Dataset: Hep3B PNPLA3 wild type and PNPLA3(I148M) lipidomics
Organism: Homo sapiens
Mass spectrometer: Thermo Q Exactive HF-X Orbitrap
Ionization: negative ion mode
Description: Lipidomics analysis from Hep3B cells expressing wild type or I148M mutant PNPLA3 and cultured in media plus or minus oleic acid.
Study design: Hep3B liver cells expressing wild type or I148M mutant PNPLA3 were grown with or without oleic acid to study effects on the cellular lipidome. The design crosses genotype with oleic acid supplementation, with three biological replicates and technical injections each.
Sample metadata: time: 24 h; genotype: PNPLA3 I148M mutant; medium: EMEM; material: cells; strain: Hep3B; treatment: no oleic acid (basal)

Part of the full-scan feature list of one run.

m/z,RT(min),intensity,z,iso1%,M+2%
210.8836,0.73,6.5e4,-,-,-
212.8814,0.75,4.6e4,-,-,-
376.0676,0.80,3.8e4,-,-,-
509.1424,0.81,3.7e5,-,-,-
403.1008,0.81,2.2e5,-,-,-
271.0158,0.81,1.3e5,-,-,-
357.0552,0.81,1.1e5,-,-,-
275.0761,0.81,4.9e4,-,-,-
348.9536,0.81,4.2e4,-,-,-
380.0821,0.83,2.4e5,1,15,-
214.4610,0.83,1.3e5,-,-,-
539.1537,0.83,1.1e5,-,-,-
788.3085,0.83,7.2e4,1,71,-
401.1156,0.83,6.8e4,-,-,-
1154.4560,0.83,5.9e4,-,-,-
819.3179,0.83,4.9e4,-,-,-
302.0659,0.83,4.4e4,-,-,-
759.2955,0.83,4.4e4,-,-,-
243.0615,0.84,8.9e4,-,-,-
262.0747,0.84,4.0e4,-,-,-
267.0734,0.86,1.1e5,-,-,-
217.9760,0.86,5.4e4,-,-,-
213.9633,0.86,5.3e4,-,-,-
312.0948,0.87,3.7e5,-,-,-
452.9224,0.87,2.6e5,-,-,-
226.9656,0.87,1.2e5,-,-,-
369.0435,0.87,1.0e5,-,-,-
231.9916,0.87,6.3e4,-,-,-
264.9342,0.87,5.6e4,-,-,-
335.1135,0.89,2.0e5,-,-,-
357.0953,0.89,8.0e4,-,-,-
560.2444,0.92,3.5e5,-,-,-
348.1603,0.92,3.4e5,-,-,-
447.1057,0.92,3.3e5,-,-,-
669.2490,0.93,3.6e5,-,-,-
652.2704,0.93,3.3e5,-,-,-
391.1359,0.93,3.3e5,-,-,-
539.1843,0.95,3.6e5,-,-,-
300.0963,0.95,3.3e5,-,-,-
454.2022,0.95,3.3e5,-,-,-
